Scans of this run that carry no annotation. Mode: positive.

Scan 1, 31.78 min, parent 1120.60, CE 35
      peak  ProductMz   Relative
--------------------------------
         1     900.89        100
         2     766.05         32

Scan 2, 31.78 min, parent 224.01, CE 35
      peak  ProductMz   Relative
--------------------------------
         1     223.94          6
         2     207.26         35
         3     206.36         31
         4     196.26          6
         5     195.40         12
         6     183.01        100
         7     180.20          6
         8     178.00          7
         9      96.76         10

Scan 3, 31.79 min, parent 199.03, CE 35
      peak  ProductMz   Relative
--------------------------------
         1     181.12        100
         2     163.36          7
         3     157.88         66
         4     153.00         14
         5     138.91         35
         6     135.09         14
         7     121.34         17
         8     118.90         10
         9     114.85          9
        10     112.25         20
        11     106.98         61
        12     100.12         38
        13      97.08         23
        14      95.02         20
        15      92.94         17
        16      82.77         75
        17      80.94         33
        18      71.87         28

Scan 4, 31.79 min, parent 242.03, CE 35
      peak  ProductMz   Relative
--------------------------------
         1     224.80          6
         2     224.12          7
         3     209.82          5
         4     200.95        100
         5     171.00          3
         6     154.13          4

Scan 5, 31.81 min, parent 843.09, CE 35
      peak  ProductMz   Relative
--------------------------------
         1     753.88        100
         2     615.16         45

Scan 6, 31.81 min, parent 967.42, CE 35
      peak  ProductMz   Relative
--------------------------------
         1     931.07        100

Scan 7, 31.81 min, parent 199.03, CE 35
      peak  ProductMz   Relative
--------------------------------
         1     181.01         65
         2     180.38         41
         3     170.93         37
         4     163.03         33
         5     161.19         21
         6     158.09        100
         7     140.98          8
         8     129.01          8
         9     124.08         24
        10     121.30         23
        11     114.97          9
        12     111.16         10
        13     110.20         22
        14     108.93         25
        15     108.04          7
        16     107.11         26
        17      99.85         28
        18      98.02         13
        19      96.83         23
        20      94.90         14
        21      85.91         11
        22      85.04          6
        23      82.95         22
        24      82.25         14
        25      69.00         47
        26      67.92          9

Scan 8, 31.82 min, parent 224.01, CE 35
      peak  ProductMz   Relative
--------------------------------
         1     208.02          2
         2     207.27         21
         3     206.47         23
         4     200.95         19
         5     182.86        100
         6     162.25          5

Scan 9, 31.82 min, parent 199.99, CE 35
      peak  ProductMz   Relative
--------------------------------
         1     200.00          1
         2     181.92          4
         3     176.88          8
         4     158.88        100
         5     134.20          1
         6     122.14          2
         7     111.87          4
         8      97.93          2
         9      97.03          4
        10      95.02          2
        11      84.04          3
        12      71.12          1

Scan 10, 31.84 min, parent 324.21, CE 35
      peak  ProductMz   Relative
--------------------------------
         1     268.24        100

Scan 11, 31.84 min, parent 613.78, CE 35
      peak  ProductMz   Relative
--------------------------------
         1     604.35        100
         2     413.72         81
         3     232.63         20

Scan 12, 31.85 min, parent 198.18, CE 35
      peak  ProductMz   Relative
--------------------------------
         1     179.88         93
         2     163.20         68
         3     156.95         13
         4     156.21         84
         5     142.21         24
         6     135.05         57
         7     128.23         14
         8     126.15         26
         9     125.02         15
        10     123.97         64
        11     121.21         12
        12     114.05         93
        13     110.92         24
        14     110.14         36
        15     107.12         69
        16      99.94         42
        17      99.15         42
        18      97.12         61
        19      95.75          8
        20      94.96        100
        21      93.03         68
        22      86.25         20
        23      84.03         15
        24      80.91         65
        25      72.00         12
        26      68.99         44

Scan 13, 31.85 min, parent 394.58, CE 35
      peak  ProductMz   Relative
--------------------------------
         1     332.89        100

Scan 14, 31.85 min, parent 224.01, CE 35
      peak  ProductMz   Relative
--------------------------------
         1     210.77          3
         2     207.98         10
         3     207.13         53
         4     192.74          7
         5     182.99        100
         6     179.93          3
         7     178.13         18
         8     166.26          7
         9     148.13          6

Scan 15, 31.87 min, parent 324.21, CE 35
      peak  ProductMz   Relative
--------------------------------
         1     268.16        100
         2     212.10          3

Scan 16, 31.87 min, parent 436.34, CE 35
      peak  ProductMz   Relative
--------------------------------
         1     418.35          4
         2     394.88         10
         3     391.68          4
         4     391.07        100
         5     390.04          6
         6     373.17          3
         7     260.31          5
         8     258.56          6
         9     211.54          5

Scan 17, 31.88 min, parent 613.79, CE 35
      peak  ProductMz   Relative
--------------------------------
         1     596.54         70
         2     570.78        100
         3     567.11         40
         4     518.93         20
         5     230.87         22

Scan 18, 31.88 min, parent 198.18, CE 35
      peak  ProductMz   Relative
--------------------------------
         1     186.92         69
         2     181.05         24
         3     180.03         96
         4     177.98         14
         5     167.22         14
         6     156.91        100
         7     152.05         15
         8     139.32          9
         9     137.21         10
        10     134.95         12
        11     127.81         37
        12     125.17         18
        13     124.28         20
        14     121.07         54
        15     113.91          7
        16     110.95         36
        17     109.89         17
        18     109.15         12
        19     106.97         71
        20      99.96         22
        21      98.82         10
        22      96.95         49
        23      94.85         74
        24      92.91         75
        25      82.96         98
        26      80.75         22
        27      78.96         14
        28      69.24         29

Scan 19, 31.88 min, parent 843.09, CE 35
      peak  ProductMz   Relative
--------------------------------
         1     824.42        100
         2     483.52         21

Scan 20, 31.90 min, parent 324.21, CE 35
      peak  ProductMz   Relative
--------------------------------
         1     268.13        100
         2     212.04          2

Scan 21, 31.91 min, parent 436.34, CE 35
      peak  ProductMz   Relative
--------------------------------
         1     419.34          2
         2     399.75          5
         3     391.06        100
         4     363.99          1
         5     260.82          5

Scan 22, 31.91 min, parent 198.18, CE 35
      peak  ProductMz   Relative
--------------------------------
         1     198.34         13
         2     179.98         56
         3     169.93         31
         4     166.02          9
         5     163.03         16
         6     156.93         39
         7     156.03         74
         8     151.73         11
         9     142.07         32
        10     135.10         41
        11     128.12         46
        12     126.18          8
        13     125.09         32
        14     123.99         13
        15     122.98         15
        16     120.94         53
        17     114.03         16
        18     111.05         24
        19     108.97         19
        20     106.88         64
        21     100.01         69
        22      97.02         91
        23      94.94         50
        24      93.01          9
        25      83.00        100
        26      80.89         54
        27      78.91         27
        28      71.10         14

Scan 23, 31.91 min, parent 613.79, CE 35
      peak  ProductMz   Relative
--------------------------------
         1     596.32         27
         2     571.91         49
         3     549.16         78
         4     498.85        100
         5     367.16         16

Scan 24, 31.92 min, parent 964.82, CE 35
      peak  ProductMz   Relative
--------------------------------
         1     679.93         44
         2     628.79        100
         3     275.85         34

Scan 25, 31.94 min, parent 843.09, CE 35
      peak  ProductMz   Relative
--------------------------------
         1     807.81         49
         2     796.67        100
         3     790.75         98
         4     712.53         35
         5     686.83         65

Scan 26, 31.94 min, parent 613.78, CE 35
      peak  ProductMz   Relative
--------------------------------
         1     567.86        100
         2     309.27         75

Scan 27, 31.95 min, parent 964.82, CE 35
      peak  ProductMz   Relative
--------------------------------
         1     941.29        100

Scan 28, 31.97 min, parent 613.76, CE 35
      peak  ProductMz   Relative
--------------------------------
         1     613.72        100
         2     550.40         75
         3     540.94         18

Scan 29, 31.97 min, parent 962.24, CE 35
      peak  ProductMz   Relative
--------------------------------
         1     939.57        100
         2     897.43         57
         3     874.98         31
         4     528.33         76

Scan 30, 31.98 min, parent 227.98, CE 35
      peak  ProductMz   Relative
--------------------------------
         1     210.32          4
         2     205.24          7
         3     199.18          2
         4     192.21          2
         5     186.93        100
         6     174.79          3
         7     142.01          5
         8     137.21          3
         9     135.10          2

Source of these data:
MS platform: LTQ-FT (Thermo Fisher Scientific)
Run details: blank injection
Dataset: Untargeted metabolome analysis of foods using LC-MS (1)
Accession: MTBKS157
